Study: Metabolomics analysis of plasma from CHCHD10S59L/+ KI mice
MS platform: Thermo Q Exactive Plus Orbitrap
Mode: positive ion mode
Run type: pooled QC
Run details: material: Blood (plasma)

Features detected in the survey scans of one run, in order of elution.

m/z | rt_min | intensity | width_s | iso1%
808.573 | 8.59 | 6.1e5 | 11 | 51
144.102 | 8.59 | 3.7e5 | 3 | -
677.424 | 8.59 | 1.8e6 | 6 | -
638.405 | 8.59 | 8.3e5 | 5 | -
639.412 | 8.60 | 7.1e5 | 4 | 32
86.061 | 8.60 | 5.9e5 | 2 | -
661.395 | 8.62 | 5.2e5 | 5 | -
636.425 | 8.62 | 4.8e5 | 6 | 37
660.389 | 8.63 | 4.7e5 | 5 | -
668.392 | 8.63 | 3.6e5 | 5 | 33
611.416 | 8.63 | 1.8e6 | 5 | -
589.434 | 8.63 | 1.8e6 | 5 | -
86.061 | 8.63 | 6.3e5 | 11 | -
627.390 | 8.63 | 3.9e5 | 5 | -
634.410 | 8.65 | 1.7e6 | 5 | 37
612.420 | 8.65 | 6.9e5 | 4 | -
590.437 | 8.65 | 6.4e5 | 5 | -
731.609 | 8.66 | 1.1e6 | 4 | 44
718.432 | 8.66 | 5.5e5 | 9 | 43
729.593 | 8.67 | 1.3e6 | 4 | -
131.090 | 8.68 | 1.1e6 | 7 | -
84.082 | 8.68 | 1.0e6 | 5 | 7
216.098 | 8.68 | 3.6e5 | 4 | -
624.389 | 8.68 | 7.3e5 | 4 | -
730.596 | 8.68 | 6.7e5 | 4 | -
680.452 | 8.71 | 5.0e5 | 13 | 44
548.336 | 8.71 | 3.3e5 | 4 | 31
678.437 | 8.72 | 1.4e6 | 7 | 35
525.191 | 8.72 | 1.3e6 | 6 | 26
650.441 | 8.72 | 1.1e6 | 5 | -
202.119 | 8.72 | 6.9e5 | 13 | -
173.129 | 8.72 | 4.6e5 | 4 | -
61.041 | 8.73 | 5.2e5 | 5 | -
648.425 | 8.73 | 6.1e5 | 8 | 42
758.573 | 8.73 | 5.1e5 | 1 | 42
651.445 | 8.73 | 3.6e5 | 6 | -
632.394 | 8.73 | 6.3e5 | 6 | -
642.376 | 8.73 | 3.5e5 | 4 | -
114.092 | 8.74 | 4.9e5 | 6 | -
552.367 | 8.75 | 1.2e6 | 4 | 30
634.373 | 8.75 | 7.0e5 | 5 | 38
524.336 | 8.75 | 6.2e5 | 4 | 33
127.051 | 8.75 | 5.7e5 | 6 | -
722.463 | 8.75 | 5.2e5 | 5 | 44
98.985 | 8.77 | 3.5e5 | 3 | -
660.388 | 8.79 | 3.9e5 | 4 | 42
184.074 | 8.79 | 1.9e6 | 5 | -
98.985 | 8.79 | 4.6e5 | 1 | -
125.000 | 8.79 | 4.0e5 | 5 | -
147.085 | 8.79 | 3.4e5 | 37 | -
741.533 | 8.80 | 2.4e6 | 4 | 42
725.559 | 8.80 | 2.2e6 | 5 | 43
494.325 | 8.80 | 6.9e5 | 7 | -
676.361 | 8.80 | 5.9e5 | 3 | 31
610.374 | 8.81 | 5.2e5 | 4 | 38
740.521 | 8.81 | 4.2e5 | 4 | -
666.472 | 8.83 | 1.7e6 | 4 | 38
739.518 | 8.83 | 9.7e5 | 4 | -
118.062 | 8.83 | 1.8e6 | 4 | 5
723.544 | 8.83 | 9.6e5 | 4 | 45
720.446 | 8.84 | 4.9e5 | 8 | 42
644.392 | 8.85 | 1.9e6 | 5 | 36
727.517 | 8.85 | 3.8e5 | 4 | 47
134.019 | 8.85 | 3.4e5 | 5 | -
660.365 | 8.85 | 1.9e6 | 5 | 39
608.394 | 8.85 | 1.7e6 | 5 | 37
215.114 | 8.85 | 5.2e5 | 4 | 10
711.544 | 8.85 | 4.9e5 | 3 | 51
628.360 | 8.87 | 1.2e6 | 4 | 32
644.334 | 8.87 | 1.1e6 | 4 | 29
636.389 | 8.88 | 2.1e6 | 5 | 31
61.041 | 8.88 | 5.1e5 | 7 | -
151.116 | 8.88 | 3.4e5 | 3 | -
624.388 | 8.90 | 6.1e5 | 4 | 32
672.387 | 8.90 | 3.5e5 | 5 | -
204.098 | 8.90 | 7.2e5 | 6 | 12
650.440 | 8.90 | 5.2e5 | 5 | 43
642.376 | 8.90 | 4.1e5 | 4 | -
676.549 | 8.91 | 5.1e5 | 4 | 32
71.069 | 8.91 | 1.9e6 | 5 | -
160.035 | 8.91 | 9.4e5 | 3 | 10
61.041 | 8.91 | 6.0e5 | 19 | -
664.456 | 8.91 | 4.1e5 | 5 | -
88.076 | 8.92 | 1.4e6 | 2 | -
658.349 | 8.92 | 4.6e5 | 4 | 29
675.546 | 8.93 | 1.3e6 | 4 | -
680.416 | 8.93 | 6.3e5 | 4 | 40
650.405 | 8.93 | 2.6e6 | 5 | 39
658.410 | 8.93 | 6.7e5 | 5 | 39
622.374 | 8.93 | 6.4e5 | 3 | 31
299.172 | 8.93 | 3.9e5 | 7 | -
638.276 | 8.93 | 3.3e5 | 7 | -
116.058 | 8.95 | 1.1e6 | 6 | -
88.040 | 8.95 | 5.5e5 | 2 | -
114.092 | 8.95 | 5.0e5 | 13 | -
608.394 | 8.96 | 1.6e6 | 7 | -
186.113 | 8.96 | 1.4e6 | 4 | 10
302.208 | 8.96 | 1.2e6 | 3 | 18
524.336 | 8.96 | 9.2e5 | 4 | 29
706.431 | 8.96 | 7.3e5 | 11 | -
666.435 | 8.96 | 4.9e5 | 11 | -
580.436 | 8.96 | 4.1e5 | 3 | 30
330.203 | 8.96 | 3.4e5 | 6 | -
60.045 | 8.97 | 1.5e6 | 5 | 5
203.140 | 8.97 | 6.0e5 | 4 | -
142.948 | 8.97 | 3.4e5 | 15 | -
88.040 | 8.98 | 1.1e6 | 4 | -
86.061 | 8.98 | 6.1e5 | 15 | -
607.391 | 8.98 | 5.9e5 | 4 | -
609.402 | 8.99 | 1.3e6 | 5 | -
648.330 | 9.00 | 7.8e5 | 4 | 32
632.356 | 9.00 | 7.3e5 | 3 | 32
666.400 | 9.00 | 5.4e5 | 9 | 45
762.458 | 9.00 | 4.0e5 | 8 | -
261.145 | 9.00 | 1.5e6 | 4 | 13
692.416 | 9.01 | 1.4e6 | 6 | 41
719.572 | 9.01 | 3.5e5 | 3 | 38
606.415 | 9.01 | 6.0e5 | 5 | -
618.379 | 9.01 | 5.3e5 | 5 | 35
173.093 | 9.02 | 9.3e5 | 4 | 9
804.562 | 9.03 | 4.9e5 | 4 | 27
155.082 | 9.03 | 4.2e5 | 4 | -
339.167 | 9.03 | 4.0e5 | 5 | -
344.219 | 9.04 | 1.8e6 | 4 | 16
664.420 | 9.04 | 6.9e5 | 17 | 39
276.181 | 9.04 | 4.4e5 | 8 | 15
803.558 | 9.05 | 9.8e5 | 4 | -
648.389 | 9.05 | 4.3e5 | 5 | -
536.409 | 9.05 | 3.5e5 | 3 | 26
216.073 | 9.06 | 1.0e6 | 4 | -
157.098 | 9.06 | 2.4e6 | 5 | -
632.334 | 9.06 | 8.5e5 | 5 | 32
616.360 | 9.06 | 8.4e5 | 5 | 32
112.076 | 9.07 | 5.7e5 | 3 | -
86.061 | 9.10 | 1.2e6 | 9 | 6
652.457 | 9.10 | 4.0e5 | 3 | 42
324.193 | 9.10 | 3.8e5 | 4 | 17
124.087 | 9.10 | 3.6e5 | 87 | -
331.224 | 9.10 | 9.3e5 | 5 | -
622.410 | 9.10 | 8.4e5 | 4 | 34
622.373 | 9.12 | 1.7e6 | 5 | 35
608.467 | 9.13 | 2.6e6 | 4 | 37
166.087 | 9.13 | 9.9e5 | 6 | 14
190.083 | 9.13 | 2.2e6 | 4 | 7
88.076 | 9.14 | 1.8e6 | 37 | -
216.098 | 9.14 | 4.4e5 | 3 | -
592.363 | 9.15 | 3.6e5 | 5 | 32
552.404 | 9.15 | 1.4e6 | 4 | 35
634.374 | 9.15 | 4.4e5 | 4 | -
636.425 | 9.16 | 4.2e5 | 5 | -
453.345 | 9.16 | 3.5e5 | 4 | 27
112.076 | 9.16 | 5.4e5 | 10 | -
703.541 | 9.17 | 9.0e5 | 4 | 36
580.399 | 9.17 | 8.4e5 | 5 | 28
295.130 | 9.18 | 8.6e5 | 4 | 15
247.141 | 9.19 | 6.6e5 | 4 | -
290.161 | 9.19 | 6.5e5 | 4 | -
148.133 | 9.20 | 1.0e6 | 5 | 10
511.176 | 9.21 | 6.0e5 | 11 | 30
594.451 | 9.21 | 4.3e5 | 4 | 44
61.041 | 9.22 | 5.3e5 | 2 | -
680.416 | 9.22 | 4.8e5 | 5 | 36
606.451 | 9.23 | 1.3e6 | 3 | 41
580.363 | 9.23 | 1.9e6 | 5 | 32
618.340 | 9.23 | 7.4e5 | 3 | 34
694.432 | 9.23 | 5.3e5 | 5 | 38
550.388 | 9.23 | 1.9e6 | 4 | 33
634.314 | 9.23 | 6.4e5 | 3 | 35
538.388 | 9.25 | 1.7e6 | 4 | 29
508.377 | 9.25 | 7.4e5 | 3 | 24
144.102 | 9.27 | 2.0e6 | 4 | 8
606.297 | 9.27 | 6.8e5 | 4 | 33
590.323 | 9.27 | 5.0e5 | 4 | 28
204.044 | 9.28 | 3.7e5 | 3 | -
175.072 | 9.29 | 4.6e5 | 3 | -
104.071 | 9.29 | 4.5e5 | 3 | -
580.435 | 9.29 | 2.7e6 | 4 | 32
114.092 | 9.29 | 4.5e5 | 3 | -
130.050 | 9.30 | 2.4e6 | 3 | 5
84.045 | 9.30 | 1.3e6 | 4 | 4
102.056 | 9.30 | 9.2e5 | 4 | -
748.478 | 9.30 | 6.8e5 | 3 | 44
344.230 | 9.31 | 1.2e6 | 3 | 16
311.125 | 9.31 | 4.0e5 | 3 | 15
678.400 | 9.31 | 3.5e5 | 16 | 42
624.425 | 9.31 | 9.4e5 | 3 | 32
434.303 | 9.32 | 8.8e5 | 4 | -
582.297 | 9.32 | 1.6e6 | 3 | 27
566.323 | 9.33 | 9.1e5 | 3 | -
548.373 | 9.33 | 9.0e5 | 3 | 40
168.066 | 9.33 | 6.8e5 | 6 | -
566.384 | 9.33 | 3.5e5 | 5 | -
61.041 | 9.34 | 5.4e5 | 2 | -
98.985 | 9.35 | 8.3e5 | 7 | -
76.040 | 9.35 | 1.0e6 | 2 | -
74.061 | 9.35 | 4.5e5 | 4 | -
506.362 | 9.35 | 8.7e5 | 3 | -
125.000 | 9.36 | 6.6e5 | 7 | -
563.332 | 9.36 | 2.5e6 | 4 | -
330.203 | 9.36 | 3.9e5 | 5 | -
584.314 | 9.36 | 3.5e5 | 4 | -
76.040 | 9.37 | 1.3e6 | 3 | -
564.328 | 9.37 | 7.0e5 | 4 | 32
632.394 | 9.37 | 6.0e5 | 5 | 44
398.139 | 9.37 | 5.4e5 | 3 | 24
578.419 | 9.38 | 1.9e6 | 4 | 35
608.394 | 9.38 | 1.4e6 | 3 | 38
566.419 | 9.38 | 4.9e5 | 3 | 32
666.400 | 9.39 | 9.1e5 | 6 | -
619.382 | 9.39 | 3.8e5 | 5 | -
72.082 | 9.39 | 7.6e5 | 4 | -
86.061 | 9.39 | 6.0e5 | 6 | -
652.384 | 9.40 | 1.4e6 | 5 | 40
652.420 | 9.40 | 3.4e5 | 6 | 37
638.276 | 9.40 | 1.4e6 | 6 | 36
561.316 | 9.41 | 1.5e6 | 4 | -
618.378 | 9.41 | 9.8e5 | 5 | -
74.097 | 9.41 | 7.6e5 | 3 | -
152.071 | 9.41 | 4.9e5 | 5 | 13
667.403 | 9.41 | 4.0e5 | 6 | 34
72.082 | 9.43 | 8.2e5 | 3 | 9
61.041 | 9.43 | 6.0e5 | 6 | -
83.061 | 9.44 | 1.5e6 | 1 | -
145.050 | 9.44 | 1.1e6 | 1 | -
70.066 | 9.44 | 5.8e5 | 5 | -
497.160 | 9.44 | 8.2e5 | 10 | -
58.066 | 9.45 | 8.3e5 | 1 | -
247.129 | 9.45 | 4.8e5 | 3 | -
144.102 | 9.46 | 1.4e6 | 2 | -
145.050 | 9.46 | 2.7e6 | 1 | -
170.118 | 9.46 | 7.8e5 | 1 | -
59.074 | 9.46 | 6.1e5 | 2 | -
246.109 | 9.46 | 4.9e5 | 5 | -
86.061 | 9.47 | 7.5e5 | 20 | -
480.346 | 9.47 | 2.3e6 | 4 | 32
720.447 | 9.47 | 1.4e6 | 3 | 42
590.360 | 9.47 | 1.1e6 | 3 | -
204.044 | 9.47 | 8.9e5 | 1 | -
574.386 | 9.47 | 7.8e5 | 4 | 38
102.092 | 9.47 | 6.6e5 | 4 | -
144.102 | 9.47 | 2.5e6 | 3 | 8
150.128 | 9.47 | 3.6e5 | 6 | -
296.259 | 9.48 | 6.3e5 | 1 | -
58.066 | 9.48 | 2.0e6 | 4 | -
596.394 | 9.48 | 7.1e5 | 5 | 48
112.076 | 9.48 | 6.0e5 | 18 | -
122.097 | 9.49 | 2.1e6 | 81 | -
59.074 | 9.49 | 1.0e6 | 3 | -
102.092 | 9.49 | 7.8e5 | 3 | -
131.090 | 9.49 | 5.9e5 | 10 | -
120.102 | 9.49 | 4.5e5 | 56 | -
83.061 | 9.49 | 1.8e6 | 5 | -
132.102 | 9.50 | 1.5e6 | 22 | 9
570.357 | 9.50 | 1.3e6 | 4 | 34
74.097 | 9.50 | 8.5e5 | 5 | -
87.056 | 9.50 | 6.8e5 | 5 | -
308.092 | 9.50 | 6.1e5 | 4 | -
60.082 | 9.50 | 5.2e5 | 3 | -
100.112 | 9.50 | 5.0e5 | 4 | -
282.101 | 9.50 | 4.3e5 | 2 | -
432.124 | 9.50 | 1.6e6 | 4 | 31
204.354 | 9.50 | 3.7e5 | 3 | -
72.082 | 9.51 | 7.5e5 | 7 | -
176.129 | 9.51 | 1.2e6 | 5 | -
70.066 | 9.51 | 6.4e5 | 10 | -
74.097 | 9.51 | 8.3e5 | 2 | -
158.154 | 9.51 | 4.4e5 | 11 | -
226.105 | 9.52 | 1.2e6 | 1 | -
242.079 | 9.52 | 5.9e5 | 1 | -
167.032 | 9.52 | 4.6e5 | 1 | -
177.025 | 9.52 | 3.9e5 | 4 | -
192.999 | 9.52 | 3.5e5 | 3 | -
572.372 | 9.53 | 1.8e6 | 3 | 33
723.458 | 9.53 | 5.4e5 | 3 | -
502.331 | 9.53 | 4.4e5 | 2 | -
203.114 | 9.53 | 1.0e6 | 5 | -
508.341 | 9.53 | 8.6e5 | 4 | -
592.472 | 9.53 | 3.3e5 | 3 | -
588.344 | 9.54 | 1.0e6 | 3 | 29
576.344 | 9.55 | 5.5e5 | 4 | -
147.085 | 9.55 | 4.6e5 | 13 | -
699.458 | 9.55 | 3.4e5 | 3 | -
590.323 | 9.56 | 2.7e6 | 3 | 31
61.041 | 9.56 | 6.9e5 | 3 | -
536.295 | 9.56 | 5.8e5 | 4 | -
560.370 | 9.56 | 5.1e5 | 4 | -
144.066 | 9.57 | 1.5e6 | 97 | -
112.076 | 9.57 | 6.9e5 | 9 | -
161.092 | 9.58 | 4.3e5 | 4 | -
496.632 | 9.58 | 4.0e5 | 3 | 27
125.000 | 9.58 | 1.5e6 | 5 | -
98.985 | 9.59 | 1.0e6 | 6 | -
110.028 | 9.59 | 8.3e5 | 3 | -
478.329 | 9.59 | 9.4e5 | 4 | -
136.112 | 9.59 | 3.8e5 | 42 | -
74.097 | 9.60 | 5.3e5 | 10 | -
566.456 | 9.60 | 4.6e5 | 3 | -
114.067 | 9.60 | 1.6e6 | 1 | -
231.062 | 9.60 | 5.1e5 | 2 | -
100.076 | 9.60 | 4.8e5 | 88 | -
699.412 | 9.60 | 2.5e6 | 2 | 35
217.130 | 9.60 | 5.4e5 | 3 | -
649.393 | 9.60 | 5.2e5 | 2 | 27
624.389 | 9.60 | 4.5e5 | 5 | -
571.361 | 9.61 | 1.3e6 | 2 | 29
104.108 | 9.61 | 1.7e6 | 1 | -
106.087 | 9.61 | 1.6e6 | 17 | -
170.033 | 9.62 | 2.0e6 | 5 | -
133.074 | 9.62 | 2.8e6 | 4 | -
154.059 | 9.63 | 1.5e6 | 4 | -
285.129 | 9.63 | 4.5e5 | 2 | -
136.048 | 9.63 | 1.0e6 | 4 | -
679.442 | 9.63 | 3.4e5 | 3 | -
536.373 | 9.64 | 1.3e6 | 5 | 35
115.051 | 9.64 | 3.4e5 | 3 | -
808.487 | 9.64 | 4.5e5 | 3 | -
666.427 | 9.65 | 1.0e6 | 3 | 63
524.061 | 9.65 | 6.9e5 | 3 | -
132.118 | 9.65 | 4.1e5 | 3 | -
582.297 | 9.66 | 2.3e6 | 4 | 29
566.323 | 9.66 | 1.8e6 | 4 | 31
136.048 | 9.66 | 7.3e5 | 2 | -
83.061 | 9.66 | 1.7e6 | 7 | -
863.078 | 9.66 | 1.4e6 | 2 | 54
506.362 | 9.67 | 1.7e6 | 3 | -
807.024 | 9.67 | 4.8e5 | 4 | 96
740.584 | 9.67 | 3.8e5 | 3 | -
797.040 | 9.67 | 1.1e6 | 3 | 96
524.690 | 9.67 | 1.0e6 | 3 | 33
601.393 | 9.67 | 8.8e5 | 3 | 39
862.577 | 9.67 | 7.3e5 | 3 | -
600.890 | 9.67 | 7.0e5 | 3 | 49
611.880 | 9.67 | 5.3e5 | 2 | 80
524.048 | 9.67 | 5.1e5 | 2 | -
73.029 | 9.67 | 3.3e5 | 2 | -
592.347 | 9.68 | 2.5e6 | 3 | 38
149.101 | 9.68 | 9.5e5 | 29 | -
627.472 | 9.68 | 4.7e5 | 2 | -
546.847 | 9.68 | 6.8e5 | 3 | -
303.193 | 9.68 | 5.8e5 | 3 | -
200.052 | 9.68 | 4.1e5 | 4 | -
339.210 | 9.68 | 4.0e5 | 3 | -
116.071 | 9.68 | 2.8e6 | 5 | -
128.020 | 9.68 | 1.2e6 | 9 | -
105.111 | 9.68 | 5.3e5 | 4 | -
564.439 | 9.69 | 4.1e5 | 3 | -
796.030 | 9.69 | 1.1e6 | 2 | -
584.313 | 9.69 | 4.2e5 | 3 | -
141.066 | 9.70 | 1.4e6 | 6 | -
152.036 | 9.70 | 1.0e6 | 7 | -
545.842 | 9.70 | 7.7e5 | 2 | -
114.092 | 9.70 | 6.5e5 | 51 | -
124.087 | 9.70 | 3.9e5 | 3 | -
265.016 | 9.70 | 3.4e5 | 3 | -
706.430 | 9.70 | 3.3e5 | 3 | -
534.346 | 9.70 | 2.0e6 | 4 | 77
548.362 | 9.70 | 1.6e6 | 2 | -
568.362 | 9.70 | 1.6e6 | 3 | 26
653.427 | 9.70 | 1.2e6 | 4 | 35
483.329 | 9.70 | 4.5e5 | 3 | -
169.046 | 9.71 | 1.1e6 | 8 | -
72.082 | 9.71 | 4.9e5 | 4 | -
153.033 | 9.71 | 1.2e6 | 8 | -
795.524 | 9.71 | 9.8e5 | 3 | 51
806.015 | 9.71 | 4.4e5 | 3 | 61
482.326 | 9.72 | 1.4e6 | 3 | -
287.111 | 9.72 | 4.6e5 | 3 | -
130.050 | 9.72 | 2.0e6 | 2 | -
192.062 | 9.72 | 1.4e6 | 7 | -
504.343 | 9.72 | 1.2e6 | 3 | -
497.160 | 9.72 | 4.0e5 | 5 | -
544.831 | 9.72 | 3.8e5 | 4 | -
83.061 | 9.72 | 1.4e6 | 5 | -
522.043 | 9.72 | 5.5e5 | 4 | -
112.076 | 9.72 | 5.1e5 | 3 | -
590.332 | 9.73 | 2.1e6 | 4 | -
795.021 | 9.73 | 1.2e6 | 4 | -
110.009 | 9.74 | 1.3e6 | 8 | -
591.334 | 9.74 | 8.7e5 | 4 | -
534.843 | 9.74 | 5.0e5 | 2 | -
522.678 | 9.74 | 4.1e5 | 3 | 39
794.018 | 9.75 | 1.5e6 | 3 | 100
346.203 | 9.75 | 3.7e5 | 3 | 48
61.041 | 9.76 | 7.4e5 | 19 | -
504.346 | 9.76 | 6.0e5 | 6 | -
580.281 | 9.76 | 3.9e5 | 3 | -
527.341 | 9.76 | 7.5e5 | 3 | 77
83.061 | 9.77 | 2.0e6 | 4 | -
538.424 | 9.77 | 1.9e6 | 3 | 29
345.702 | 9.77 | 8.0e5 | 3 | -
617.365 | 9.77 | 4.0e5 | 3 | 72
548.312 | 9.77 | 1.8e6 | 2 | 37
690.397 | 9.77 | 8.9e5 | 3 | -
691.399 | 9.77 | 6.5e5 | 2 | 28
429.721 | 9.77 | 4.1e5 | 2 | 62
116.071 | 9.78 | 2.7e6 | 5 | -
131.054 | 9.78 | 2.0e6 | 2 | -
532.332 | 9.78 | 1.6e6 | 5 | 59
72.082 | 9.78 | 4.9e5 | 6 | -
215.052 | 9.78 | 1.5e6 | 6 | 17
